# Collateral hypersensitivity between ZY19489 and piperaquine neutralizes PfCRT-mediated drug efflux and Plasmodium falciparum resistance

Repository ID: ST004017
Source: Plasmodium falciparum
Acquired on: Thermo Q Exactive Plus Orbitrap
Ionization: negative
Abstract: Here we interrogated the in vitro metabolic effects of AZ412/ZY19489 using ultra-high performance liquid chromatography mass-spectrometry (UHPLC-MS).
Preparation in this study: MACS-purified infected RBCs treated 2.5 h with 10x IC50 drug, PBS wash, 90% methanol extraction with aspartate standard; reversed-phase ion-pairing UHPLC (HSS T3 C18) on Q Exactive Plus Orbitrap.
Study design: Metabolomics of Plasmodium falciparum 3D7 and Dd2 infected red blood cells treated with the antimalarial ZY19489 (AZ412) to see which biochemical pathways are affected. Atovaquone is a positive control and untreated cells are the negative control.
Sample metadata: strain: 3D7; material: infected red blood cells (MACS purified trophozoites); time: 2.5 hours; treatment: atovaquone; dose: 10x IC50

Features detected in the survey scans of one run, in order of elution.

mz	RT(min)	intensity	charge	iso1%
377.253	21.28	2.9e5	1	15
405.254	21.28	1.5e5	-	-
361.251	21.28	1.3e5	-	-
338.272	21.28	1.1e5	-	-
630.534	21.28	1.1e5	1	36
463.333	21.28	7.8e4	-	-
333.246	21.28	7.6e4	-	-
412.393	21.28	5.7e4	-	-
485.361	21.29	2.6e5	1	27
376.272	21.29	1.6e5	1	38
484.349	21.29	1.4e5	-	-
258.208	21.29	9.5e4	-	-
401.260	21.29	9.4e4	-	-
559.360	21.29	6.0e4	-	-
453.335	21.30	3.6e5	1	28
461.317	21.30	1.3e5	-	-
677.185	21.30	7.0e4	-	-
438.324	21.30	5.9e4	-	-
299.235	21.31	1.5e5	-	-
661.174	21.31	1.0e5	-	-
417.222	21.31	8.7e4	-	-
466.367	21.31	6.9e4	-	-
386.293	21.32	3.3e5	1	24
374.235	21.32	1.7e5	1	30
420.302	21.32	1.2e5	-	-
375.267	21.32	1.0e5	-	-
570.153	21.32	8.1e4	1	42
355.298	21.33	5.3e5	1	20
433.310	21.33	4.0e5	1	23
477.318	21.33	2.2e5	-	-
489.279	21.33	1.2e5	-	-
469.286	21.33	8.6e4	-	-
623.170	21.33	7.6e4	2	75
411.244	21.33	7.2e4	-	-
570.171	21.33	6.5e4	-	-
672.191	21.34	5.6e5	1	39
644.196	21.34	5.3e5	1	36
391.275	21.34	5.0e5	1	21
493.330	21.34	3.3e5	1	31
870.406	21.34	3.0e5	1	65
316.255	21.34	2.0e5	-	-
455.314	21.34	2.0e5	1	24
630.180	21.34	1.6e5	1	41
615.172	21.34	1.3e5	-	-
596.528	21.34	1.3e5	1	31
471.313	21.34	1.0e5	-	-
476.321	21.34	9.3e4	-	-
729.603	21.34	8.2e4	-	-
299.224	21.34	8.1e4	-	-
986.464	21.34	6.0e4	-	-
790.129	21.35	4.8e5	1	37
613.544	21.35	4.6e5	1	41
972.474	21.35	3.6e5	1	67
399.361	21.35	3.1e5	1	24
361.259	21.35	3.1e5	1	19
360.263	21.35	1.6e5	-	-
351.222	21.35	1.2e5	-	-
472.414	21.35	1.1e5	-	-
470.317	21.35	1.1e5	-	-
510.429	21.35	9.3e4	-	-
834.533	21.35	6.4e4	-	-
424.356	21.35	5.6e4	-	-
461.378	21.35	5.6e4	-	-
650.141	21.35	4.0e5	1	37
403.298	21.35	2.9e5	-	-
660.170	21.35	2.4e5	-	-
710.153	21.35	2.3e5	1	46
702.217	21.35	1.2e5	-	-
668.173	21.35	8.9e4	1	44
406.262	21.35	8.1e4	-	-
457.286	21.35	6.5e4	-	-
393.314	21.36	2.6e5	1	24
337.237	21.36	1.0e5	-	-
433.330	21.37	1.0e5	-	-
368.282	21.37	1.0e5	-	-
269.213	21.38	4.9e5	1	17
511.377	21.38	1.0e5	-	-
403.308	21.39	4.8e5	1	19
401.340	21.39	2.5e5	1	25
445.355	21.39	1.6e5	-	-
371.329	21.39	1.5e5	1	21
417.338	21.39	9.6e4	-	-
743.490	21.39	6.4e4	-	-
373.309	21.39	5.6e4	-	-
471.382	21.40	4.4e5	1	30
306.209	21.40	3.4e5	1	19
492.408	21.40	1.6e5	1	31
339.303	21.40	8.0e4	-	-
499.341	21.41	6.2e4	-	-
372.313	21.41	6.0e4	-	-
407.270	21.42	3.0e5	1	19
550.461	21.42	7.8e4	-	-
361.272	21.42	7.1e4	-	-
465.335	21.43	4.2e5	1	29
403.275	21.43	2.1e5	-	-
425.304	21.44	4.6e5	1	24
471.346	21.44	1.1e5	1	26
341.282	21.44	1.1e5	-	-
417.301	21.44	8.5e4	-	-
405.272	21.44	6.3e4	-	-
519.401	21.45	4.0e5	1	26
415.356	21.45	2.6e5	1	24
771.687	21.45	2.6e5	1	49
449.353	21.45	6.0e4	-	-
474.398	21.46	4.8e5	-	-
337.207	21.46	3.3e5	1	17
404.307	21.46	3.2e5	-	-
509.364	21.46	2.9e5	1	24
445.322	21.46	2.5e5	1	25
495.380	21.46	2.4e5	1	22
537.393	21.46	1.2e5	-	-
374.257	21.46	9.1e4	-	-
306.245	21.46	8.4e4	-	-
502.388	21.46	6.4e4	-	-
827.761	21.46	5.6e4	-	-
407.330	21.47	4.7e5	1	26
518.405	21.47	2.0e5	-	-
406.304	21.47	1.0e5	-	-
528.476	21.48	2.5e5	1	35
334.242	21.48	2.0e5	1	17
378.249	21.48	1.9e5	-	-
467.387	21.48	1.0e5	1	26
377.253	21.48	9.6e4	-	-
309.256	21.49	1.1e5	-	-
457.359	21.49	9.7e4	-	-
539.445	21.49	6.7e4	-	-
373.264	21.50	2.5e5	1	24
304.229	21.50	1.5e5	-	-
412.320	21.51	9.8e4	-	-
290.214	21.51	9.3e4	-	-
597.307	21.51	5.5e4	-	-
307.196	21.52	4.7e5	1	17
653.304	21.52	3.4e5	1	33
495.346	21.52	2.5e5	1	26
443.387	21.53	1.6e5	1	26
485.223	21.53	1.0e5	1	31
330.267	21.53	7.7e4	-	-
465.306	21.54	2.1e5	1	30
395.366	21.54	1.8e5	1	24
489.279	21.54	1.1e5	1	34
507.382	21.54	7.3e4	-	-
433.359	21.55	3.4e5	1	28
487.264	21.55	1.1e5	1	31
342.266	21.56	1.7e5	1	20
773.537	21.57	3.4e5	-	-
485.434	21.57	1.2e5	1	31
332.225	21.57	1.0e5	-	-
333.209	21.57	5.8e4	-	-
355.298	21.58	5.6e5	1	20
424.346	21.58	4.8e5	1	26
401.304	21.58	4.4e5	1	23
378.340	21.58	2.5e5	1	27
416.314	21.58	2.0e5	-	-
466.392	21.58	1.1e5	1	31
349.251	21.58	9.1e4	-	-
418.294	21.58	7.5e4	-	-
468.335	21.58	5.8e4	-	-
313.240	21.59	8.7e4	-	-
486.393	21.60	2.6e5	1	28
500.409	21.60	9.3e4	1	32
568.508	21.61	4.3e5	1	37
271.229	21.61	4.2e5	1	15
483.275	21.61	8.0e4	-	-
582.451	21.61	5.5e4	-	-
554.456	21.62	1.7e5	1	41
774.541	21.62	1.5e5	-	-
611.156	21.62	1.1e5	1	42
783.698	21.62	6.5e4	-	-
806.739	21.63	1.5e5	1	52
403.319	21.63	1.2e5	-	-
417.335	21.63	1.1e5	-	-
552.404	21.63	6.9e4	-	-
427.302	21.63	6.0e4	-	-
510.418	21.63	5.8e4	-	-
470.398	21.64	1.1e5	1	29
625.339	21.64	9.3e4	1	31
346.242	21.65	3.8e5	1	18
390.250	21.65	2.3e5	1	16
389.253	21.65	1.1e5	-	-
345.245	21.65	8.3e4	-	-
463.369	21.65	8.0e4	-	-
547.432	21.65	5.9e4	-	-
532.420	21.66	4.9e5	-	-
855.792	21.66	3.9e5	1	50
381.233	21.66	2.1e5	1	17
459.338	21.66	2.0e5	1	27
357.314	21.66	1.7e5	1	21
503.425	21.66	1.6e5	1	28
877.774	21.66	1.2e5	1	58
485.351	21.66	1.1e5	1	36
759.669	21.66	1.0e5	1	41
420.278	21.66	7.3e4	-	-
561.408	21.66	7.0e4	-	-
493.402	21.66	6.6e4	-	-
531.424	21.66	6.3e4	-	-
473.398	21.66	6.2e4	-	-
630.526	21.66	5.7e4	-	-
560.412	21.66	5.7e4	-	-
348.258	21.67	7.6e4	-	-
286.240	21.68	3.6e5	1	19
441.407	21.68	1.1e5	1	32
392.265	21.68	7.5e4	-	-
556.472	21.68	5.5e4	-	-
460.292	21.70	1.2e5	-	-
452.340	21.70	7.6e4	-	-
416.285	21.71	1.6e5	1	17
373.273	21.71	1.4e5	-	-
510.429	21.71	5.7e4	-	-
338.272	21.72	1.3e5	-	-
395.246	21.72	1.0e5	-	-
597.307	21.73	3.5e5	1	29
481.367	21.73	1.9e5	1	29
579.477	21.73	1.3e5	-	-
442.367	21.73	1.3e5	1	29
485.398	21.73	7.2e4	-	-
451.356	21.74	1.3e5	1	27
379.299	21.75	1.2e5	-	-
478.319	21.75	6.9e4	-	-
425.377	21.75	6.8e4	-	-
425.268	21.75	5.7e4	-	-
426.372	21.75	5.6e4	-	-
399.306	21.76	2.7e5	-	-
339.303	21.76	2.4e5	1	22
500.373	21.76	1.1e5	1	29
297.281	21.76	7.5e4	-	-
415.309	21.76	6.9e4	-	-
442.316	21.76	5.8e4	-	-
519.401	21.77	3.4e5	1	28
443.313	21.77	1.1e5	-	-
499.341	21.77	6.2e4	-	-
474.398	21.78	4.9e5	-	-
509.365	21.78	3.7e5	1	27
495.380	21.78	3.2e5	1	26
518.405	21.78	1.8e5	-	-
596.576	21.78	1.2e5	1	36
827.761	21.78	6.2e4	1	60
317.261	21.78	6.1e4	-	-
377.283	21.78	6.0e4	-	-
272.224	21.79	4.3e5	1	16
425.260	21.79	9.7e4	-	-
517.441	21.79	9.2e4	1	25
334.242	21.79	8.6e4	-	-
378.250	21.79	7.6e4	-	-
449.353	21.79	6.7e4	-	-
471.336	21.79	5.8e4	-	-
455.424	21.80	4.5e5	1	28
483.346	21.80	3.9e5	1	28
522.286	21.80	2.6e5	1	27
295.240	21.81	6.5e4	-	-
428.315	21.82	3.7e5	1	22
459.338	21.82	1.9e5	1	28
457.403	21.83	3.2e5	1	31
393.351	21.83	6.5e4	-	-
552.440	21.83	5.8e4	-	-
423.361	21.83	5.6e4	-	-
554.493	21.84	2.0e5	1	32
389.291	21.84	1.5e5	-	-
509.291	21.84	6.3e4	-	-
304.230	21.85	1.9e5	1	22
447.363	21.85	1.3e5	1	23
359.294	21.85	1.2e5	-	-
443.387	21.85	1.0e5	1	27
433.359	21.85	1.0e5	-	-
421.322	21.85	5.5e4	-	-
388.294	21.86	6.4e4	-	-
427.320	21.87	1.3e5	1	25
299.260	21.87	1.1e5	-	-
559.435	21.87	1.1e5	1	31
496.378	21.87	5.9e4	-	-
531.457	21.88	4.5e5	1	34
530.461	21.88	1.1e5	-	-
565.428	21.88	9.0e4	1	31
551.443	21.88	7.6e4	-	-
575.464	21.88	7.6e4	-	-
397.334	21.88	6.1e4	-	-
344.287	21.89	1.8e5	1	18
365.269	21.89	1.6e5	1	22
529.344	21.89	5.8e4	-	-
431.343	21.90	2.2e5	1	27
379.254	21.90	1.3e5	1	21
365.283	21.90	8.4e4	-	-
392.330	21.90	5.9e4	-	-
509.434	21.91	6.1e4	-	-
382.298	21.92	2.8e5	1	26
351.223	21.93	2.4e5	1	18
528.477	21.94	1.7e5	1	32
445.359	21.94	9.4e4	-	-
408.314	21.94	9.4e4	-	-
447.326	21.94	7.6e4	-	-
427.357	21.94	6.2e4	-	-
538.461	21.94	5.9e4	-	-
462.350	21.94	5.8e4	-	-
521.399	21.95	1.8e5	1	30
346.241	21.95	1.5e5	1	24
460.334	21.95	5.6e4	-	-
476.281	21.96	2.0e5	1	26
484.378	21.97	4.0e5	1	30
582.380	21.97	8.3e4	1	29
500.326	21.97	8.1e4	1	31
321.212	21.98	3.2e5	1	16
406.346	21.98	1.5e5	1	28
485.362	21.99	3.2e5	1	27
434.293	22.00	8.0e4	1	30
327.256	22.01	2.5e5	1	20
481.403	22.01	1.8e5	1	30
323.272	22.01	8.5e4	-	-
431.306	22.01	7.2e4	-	-
455.351	22.02	2.5e5	1	27
444.346	22.02	1.1e5	-	-
630.526	22.02	6.9e4	1	34
568.508	22.03	4.2e5	1	36
317.214	22.03	3.1e5	-	-
343.268	22.03	2.1e5	1	19
363.223	22.03	9.5e4	-	-
336.256	22.04	9.0e4	-	-
338.272	22.04	7.0e4	-	-
527.464	22.05	1.2e5	-	-
299.260	22.05	1.1e5	-	-
498.357	22.05	1.1e5	-	-
391.311	22.06	8.2e4	-	-
539.445	22.06	6.2e4	-	-
532.420	22.07	4.2e5	-	-
855.792	22.07	3.8e5	1	55
877.774	22.07	1.9e5	1	50
503.426	22.07	1.3e5	1	29
478.392	22.07	1.3e5	1	29
485.352	22.07	1.3e5	1	31
625.339	22.07	1.2e5	1	31
759.669	22.07	1.2e5	1	55
495.381	22.07	1.1e5	1	26
561.408	22.07	1.0e5	1	31
538.424	22.07	8.1e4	1	33
560.412	22.07	8.1e4	-	-
318.217	22.07	7.4e4	-	-
463.369	22.07	6.8e4	-	-
605.415	22.07	6.4e4	-	-
493.402	22.07	5.7e4	-	-
547.432	22.07	5.5e4	-	-
492.408	22.08	3.6e5	1	30
604.419	22.09	5.6e4	-	-
427.409	22.10	1.6e5	-	-
526.461	22.11	3.8e5	-	-
387.325	22.11	9.5e4	-	-
783.698	22.11	6.0e4	1	47
455.424	22.13	2.6e5	1	27
321.245	22.13	6.2e4	-	-
329.193	22.13	5.5e4	-	-
391.276	22.14	4.8e5	1	23
297.245	22.14	1.9e5	1	19
373.309	22.14	1.1e5	1	22
517.441	22.14	6.4e4	-	-
401.304	22.15	1.2e5	1	24
458.354	22.15	5.7e4	-	-
395.249	22.16	1.7e5	1	19
482.399	22.16	1.6e5	1	29
414.289	22.16	1.5e5	1	27
510.419	22.16	6.0e4	-	-
531.457	22.17	6.1e4	-	-
376.324	22.19	5.7e4	-	-
483.383	22.20	3.9e5	1	30
411.325	22.20	2.6e5	1	28
497.399	22.22	1.8e5	1	28
466.367	22.22	1.4e5	1	26
444.347	22.22	1.4e5	1	18
523.414	22.23	1.1e5	1	32
571.446	22.23	8.3e4	1	30
570.524	22.24	5.7e4	-	-
582.452	22.25	8.1e4	1	31
447.346	22.26	1.5e5	1	21
469.404	22.27	4.4e5	1	27
441.409	22.27	1.1e5	1	29
445.359	22.27	1.0e5	1	29
449.335	22.27	7.4e4	1	30
380.283	22.28	1.2e5	1	24
435.362	22.29	1.1e5	1	29
447.339	22.30	2.8e5	1	26
299.261	22.30	1.2e5	1	20
380.263	22.30	1.1e5	1	18
424.271	22.30	6.7e4	-	-
339.304	22.31	1.4e5	1	22
472.378	22.31	1.3e5	1	28
439.276	22.31	1.1e5	-	-
269.250	22.32	3.1e5	1	20
457.404	22.33	5.3e5	1	29
387.325	22.33	4.3e5	1	26
454.357	22.33	3.0e5	1	28
460.321	22.33	1.3e5	1	22
326.272	22.33	1.0e5	1	21
433.359	22.33	7.5e4	-	-
430.331	22.34	1.2e5	1	20
531.457	22.35	8.5e4	1	29
469.440	22.36	3.4e5	1	34
556.472	22.36	1.0e5	1	34
323.191	22.36	8.6e4	-	-
459.398	22.36	7.6e4	1	33
289.221	22.37	4.0e5	1	15
309.206	22.37	1.7e5	1	18
333.228	22.37	1.6e5	1	15
288.224	22.37	9.7e4	-	-
332.232	22.37	8.2e4	-	-
327.304	22.37	8.0e4	-	-
395.366	22.38	4.4e5	1	27
371.330	22.38	6.4e4	-	-
299.203	22.40	3.3e5	1	22
361.221	22.40	8.2e4	-	-
464.341	22.40	7.1e4	-	-
483.302	22.41	5.7e4	-	-
301.219	22.42	1.1e5	1	18
341.283	22.43	1.7e5	1	20
947.577	22.48	7.0e4	-	-
